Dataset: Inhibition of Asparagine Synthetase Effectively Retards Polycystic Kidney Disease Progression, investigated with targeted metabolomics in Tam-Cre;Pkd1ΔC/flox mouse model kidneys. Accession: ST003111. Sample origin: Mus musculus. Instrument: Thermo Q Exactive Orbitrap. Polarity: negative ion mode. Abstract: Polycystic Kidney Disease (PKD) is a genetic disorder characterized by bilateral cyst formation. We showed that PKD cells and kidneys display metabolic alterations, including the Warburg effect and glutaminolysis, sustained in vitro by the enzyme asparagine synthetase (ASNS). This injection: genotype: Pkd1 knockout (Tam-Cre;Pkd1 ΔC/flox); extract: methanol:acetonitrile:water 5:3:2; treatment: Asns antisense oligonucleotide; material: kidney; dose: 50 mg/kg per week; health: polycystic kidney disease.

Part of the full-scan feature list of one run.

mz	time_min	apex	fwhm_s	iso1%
228.161	1.83	1.0e6	1	12
299.044	1.84	2.0e6	4	5
357.155	1.85	1.1e6	1	18
343.140	1.85	8.8e5	1	18
286.083	1.85	6.7e5	5	24
297.134	1.85	1.8e6	2	17
315.181	1.85	1.1e6	1	19
447.134	1.85	9.3e5	1	19
239.078	1.86	2.2e7	5	8
299.099	1.86	9.0e6	6	8
285.083	1.86	7.7e6	5	8
240.077	1.86	2.1e6	5	-
275.054	1.86	2.0e6	5	6
339.003	1.86	1.6e6	4	-
443.141	1.86	7.6e5	5	-
300.098	1.86	6.7e5	5	-
116.929	1.86	5.6e6	5	-
145.963	1.86	2.2e6	12	4
141.017	1.87	1.2e6	14	-
242.176	1.89	1.0e7	2	14
578.346	1.89	3.3e6	2	27
564.331	1.89	1.9e6	2	26
243.160	1.89	1.1e6	1	14
116.929	1.89	4.8e6	15	-
275.169	1.89	6.9e5	2	21
145.963	1.91	2.3e6	2	-
517.269	1.91	1.5e6	1	23
141.017	1.91	1.1e6	4	6
277.184	1.91	5.8e7	2	15
165.041	1.91	8.0e5	1	-
289.184	1.91	8.0e5	2	17
134.895	1.92	1.2e6	3	-
377.110	1.92	8.5e5	2	17
297.153	1.92	1.5e7	2	18
619.289	1.92	2.4e6	2	32
582.378	1.92	1.1e6	4	33
544.268	1.92	7.2e5	1	31
265.148	1.92	4.6e7	1	12
83.025	1.92	9.4e5	1	-
291.200	1.94	4.8e7	2	17
420.243	1.94	1.5e6	2	21
391.125	1.94	8.5e5	2	24
221.121	1.94	1.5e7	5	10
145.963	1.94	2.4e6	7	-
207.106	1.94	2.3e6	11	10
555.273	1.94	9.4e5	1	33
237.098	1.94	7.9e5	9	-
571.289	1.94	7.3e5	1	23
311.169	1.95	4.1e7	2	18
279.164	1.95	7.3e5	2	22
309.174	1.95	4.8e6	1	16
151.040	1.95	8.3e5	2	8
446.258	1.96	2.0e6	2	21
222.121	1.96	9.3e5	9	15
305.216	1.96	2.3e7	2	17
601.323	1.96	7.0e5	2	29
221.121	1.97	1.3e7	3	-
353.200	1.97	3.2e6	2	17
325.184	1.97	3.6e7	2	18
293.179	1.97	1.2e7	1	15
421.227	1.97	2.5e6	2	22
397.227	1.97	1.5e6	1	25
441.253	1.98	8.8e5	1	18
319.231	1.98	7.4e6	2	18
554.346	1.98	4.9e6	2	26
540.331	1.98	2.0e6	1	28
213.150	1.99	1.2e6	2	-
215.165	1.99	7.5e5	2	15
339.200	1.99	1.8e7	2	20
599.320	1.99	4.7e6	1	31
461.249	1.99	1.1e6	2	63
134.895	2.00	1.6e6	2	-
448.274	2.00	8.2e5	2	25
524.299	2.00	2.3e6	1	23
337.206	2.00	2.1e6	1	19
221.121	2.01	1.2e7	2	-
134.895	2.01	2.1e6	3	-
473.283	2.01	1.7e6	1	30
844.607	2.01	1.3e6	15	-
818.592	2.01	8.5e5	13	-
293.176	2.01	1.4e6	2	20
864.576	2.01	1.3e6	13	53
381.232	2.01	1.2e6	1	20
761.582	2.01	1.1e6	12	-
343.213	2.01	9.0e5	2	23
402.232	2.02	1.9e6	1	23
321.211	2.02	7.7e5	1	15
425.258	2.02	6.8e5	1	19
309.171	2.03	7.3e5	2	22
428.248	2.03	1.8e6	1	32
580.362	2.04	1.1e6	2	31
143.108	2.04	1.1e6	1	-
401.302	2.05	7.7e5	2	27
554.346	2.07	3.0e7	2	29
540.331	2.07	8.4e6	2	27
143.108	2.07	2.5e6	2	10
179.071	2.07	1.6e6	1	12
568.362	2.08	3.1e6	3	30
582.378	2.09	1.0e7	3	30
239.060	2.09	9.5e6	1	6
223.028	2.09	3.1e6	1	5
445.187	2.09	2.9e6	1	30
240.059	2.09	1.4e6	1	7
431.171	2.09	1.1e6	1	23
145.963	2.09	2.2e6	4	-
134.895	2.09	2.0e6	4	-
465.304	2.11	6.7e6	1	30
191.108	2.11	1.4e6	1	13
106.041	2.11	7.6e5	2	-
239.129	2.12	1.1e6	1	14
352.206	2.12	1.3e6	14	-
840.576	2.12	1.3e6	18	-
243.197	2.12	8.8e5	2	17
227.165	2.13	7.8e5	2	15
157.123	2.13	1.0e6	1	-
445.200	2.14	1.3e6	1	24
431.184	2.14	8.7e5	1	20
580.362	2.15	1.5e6	3	36
473.218	2.15	3.4e6	1	29
459.202	2.15	9.7e5	1	26
157.123	2.16	2.0e7	2	11
487.419	2.16	3.5e6	2	32
463.328	2.16	1.4e6	2	27
211.134	2.16	1.4e6	1	12
255.197	2.16	1.1e6	2	17
815.487	2.16	7.6e5	2	57
865.502	2.17	2.9e7	2	54
277.181	2.17	1.5e6	1	18
235.134	2.18	2.3e6	1	12
841.502	2.19	5.3e6	2	47
365.164	2.19	3.3e6	12	11
480.310	2.19	1.1e6	3	22
365.218	2.19	2.0e7	15	14
305.197	2.19	1.3e7	11	-
351.203	2.19	1.1e7	14	-
134.895	2.19	2.6e6	4	-
519.391	2.19	2.2e6	10	34
195.139	2.19	1.0e6	1	10
306.197	2.19	9.3e5	11	22
307.194	2.19	8.8e5	12	-
375.294	2.19	2.7e7	22	20
116.929	2.19	6.5e6	5	-
533.406	2.19	5.0e6	33	31
425.185	2.19	2.5e6	15	17
411.170	2.19	1.3e6	11	-
449.294	2.19	1.2e6	6	-
403.289	2.19	8.1e5	11	-
117.929	2.19	7.4e5	8	-
353.200	2.19	7.3e5	11	17
145.963	2.20	2.6e6	9	-
90.834	2.20	7.0e5	1	-
428.874	2.20	6.7e5	1	-
817.502	2.21	2.1e7	2	54
867.518	2.22	1.7e7	2	56
257.176	2.22	3.3e6	1	17
306.201	2.22	1.5e6	15	-
96.392	2.22	8.0e5	2	-
767.487	2.22	7.8e5	2	40
313.079	2.22	5.9e6	2	4
346.260	2.22	2.8e6	1	22
239.060	2.22	2.0e6	5	-
314.077	2.22	1.1e6	2	9
332.244	2.22	9.2e5	2	-
91.022	2.22	8.5e5	2	-
834.529	2.22	7.9e5	7	-
297.047	2.22	6.9e5	2	-
793.502	2.23	1.0e7	2	51
843.518	2.23	7.6e6	2	47
729.178	2.23	1.2e6	5	65
118.927	2.23	9.8e5	2	-
377.290	2.23	8.3e5	18	-
313.238	2.23	7.8e5	2	19
811.533	2.23	1.3e6	5	-
165.041	2.24	8.0e6	5	4
766.539	2.24	1.1e6	30	49
166.040	2.24	8.2e5	5	-
389.309	2.24	8.6e7	35	23
171.139	2.24	1.8e7	1	11
114.934	2.24	2.2e6	2	-
782.498	2.24	8.4e5	5	-
223.028	2.24	7.7e5	4	-
468.290	2.24	7.6e5	24	-
407.266	2.24	7.2e5	23	-
501.435	2.24	5.3e6	1	32
810.529	2.24	2.5e6	7	-
477.344	2.24	2.2e6	1	26
746.168	2.24	8.6e5	3	62
743.487	2.24	8.5e5	1	34
722.513	2.24	8.2e5	10	-
117.929	2.26	5.3e6	3	-
869.534	2.26	5.2e6	3	56
524.278	2.26	1.5e6	2	27
114.934	2.26	2.5e6	2	-
271.228	2.26	1.6e6	2	19
769.502	2.27	1.3e7	3	47
467.287	2.27	3.4e6	30	-
366.222	2.27	1.8e6	6	-
453.271	2.27	1.2e6	23	-
114.934	2.28	2.5e6	1	-
819.518	2.28	2.8e7	3	51
